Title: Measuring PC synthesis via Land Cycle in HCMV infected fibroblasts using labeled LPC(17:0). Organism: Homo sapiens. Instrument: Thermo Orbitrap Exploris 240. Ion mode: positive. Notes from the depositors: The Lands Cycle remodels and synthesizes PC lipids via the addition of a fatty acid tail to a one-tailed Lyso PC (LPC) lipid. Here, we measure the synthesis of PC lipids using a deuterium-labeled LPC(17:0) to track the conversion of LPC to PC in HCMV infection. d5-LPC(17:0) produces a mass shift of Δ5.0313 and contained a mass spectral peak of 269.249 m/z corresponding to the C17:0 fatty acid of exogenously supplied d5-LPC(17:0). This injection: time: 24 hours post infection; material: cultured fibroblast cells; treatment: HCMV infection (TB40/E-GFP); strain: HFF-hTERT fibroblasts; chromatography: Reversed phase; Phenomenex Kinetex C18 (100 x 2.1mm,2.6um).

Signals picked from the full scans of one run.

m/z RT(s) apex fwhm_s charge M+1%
1212.6929 90 5.8e4 7 - -
771.4948 90 5.6e4 16 - -
1305.1057 91 3.1e5 12 - -
962.3082 91 2.2e5 12 - -
1288.2431 91 2.1e5 12 - -
492.6492 91 2.0e5 22 - -
1134.1867 91 1.6e5 9 - -
1132.1899 91 1.5e5 14 - -
1425.9775 91 1.4e5 10 - -
904.3492 91 1.4e5 19 - -
1284.2487 91 1.3e5 12 - -
761.6584 91 1.2e5 10 - -
951.3614 91 1.2e5 9 - -
781.9607 91 1.1e5 8 - -
1316.0524 91 1.1e5 12 - -
1294.2331 91 1.1e5 10 - -
750.7119 91 1.0e5 11 - -
1423.9813 91 9.2e4 12 - -
694.5051 91 8.7e4 7 - -
1337.0800 91 8.0e4 13 - -
808.4250 91 7.6e4 6 - -
602.5752 91 7.3e4 19 - -
1128.1962 91 7.3e4 14 - -
432.2802 91 7.2e4 16 - -
695.5040 91 7.1e4 9 - -
388.2541 91 7.1e4 24 - -
1277.3699 91 6.9e4 6 - -
564.3586 91 6.7e4 26 - -
1060.8446 91 6.6e4 8 1 91
693.5430 91 6.4e4 7 - -
1210.2159 91 6.2e4 7 - -
355.0634 91 5.9e4 17 - -
1043.2916 91 5.9e4 10 - -
968.3435 91 5.8e4 20 - -
748.7150 91 5.7e4 10 - -
1325.1712 91 5.7e4 7 - -
1070.2751 91 5.4e4 7 - -
1302.1470 91 1.8e5 13 - -
1299.1152 91 1.6e5 14 - -
959.3127 91 8.7e4 16 - -
948.8837 91 8.3e4 11 - -
1298.6342 91 8.1e4 7 2 87
754.4607 91 7.6e4 12 - -
1427.9746 91 7.6e4 11 - -
780.9621 91 7.4e4 10 - -
1655.8157 91 6.1e4 12 - -
1295.6756 91 6.0e4 9 1 125
1222.1248 91 5.5e4 7 - -
1318.0486 91 5.2e4 14 - -
432.6935 92 2.3e5 28 - -
1074.2315 92 1.5e5 14 - -
335.1058 92 1.4e5 8 - -
809.4238 92 9.5e4 14 - -
1483.9367 92 8.6e4 23 - -
357.0879 92 8.4e4 18 - -
987.2930 92 8.0e4 15 - -
568.6683 92 6.1e4 21 - -
660.5337 92 5.8e4 12 - -
1070.2376 92 5.5e4 18 - -
520.1687 93 1.2e5 18 - -
1130.1929 93 1.1e5 21 - -
674.5563 93 7.1e4 26 - -
776.4875 93 6.9e4 12 - -
1306.5840 93 6.7e4 4 - -
466.2586 93 5.7e4 9 - -
1368.0198 94 1.3e5 16 - -
344.2278 94 8.2e4 7 - -
790.4294 94 7.5e4 25 - -
1010.2816 94 7.3e4 8 - -
1311.0958 94 6.6e4 10 - -
1073.2333 94 6.0e4 7 - -
1328.1271 94 5.4e4 9 - -
353.2223 95 1.2e5 22 - -
486.6581 95 1.0e5 27 - -
894.3643 95 1.0e5 6 - -
476.3064 95 8.5e4 11 - -
1335.0833 95 8.1e4 22 - -
1046.3593 95 6.2e4 12 - -
1479.9419 95 6.0e4 18 - -
1333.0861 95 6.0e4 16 - -
1320.0910 95 5.8e4 9 - -
760.6042 95 5.8e4 16 - -
740.5468 95 5.3e4 13 - -
254.8236 95 1.1e5 25 - -
283.1750 95 9.9e4 17 - -
372.2744 95 5.7e4 15 - -
788.4762 96 7.0e4 21 - -
754.5694 96 6.9e4 12 - -
327.2012 96 6.4e4 16 - -
636.6556 96 6.0e4 16 - -
796.4644 96 5.6e4 17 - -
229.1046 96 5.4e4 11 - -
367.1321 97 3.6e5 31 - -
201.0905 97 1.4e5 14 - -
370.2950 97 1.2e5 18 - -
245.0974 97 1.1e5 15 - -
243.1374 97 5.9e4 16 - -
217.1046 97 5.8e4 12 - -
215.1254 98 3.1e5 13 - -
1485.9342 98 8.5e4 15 - -
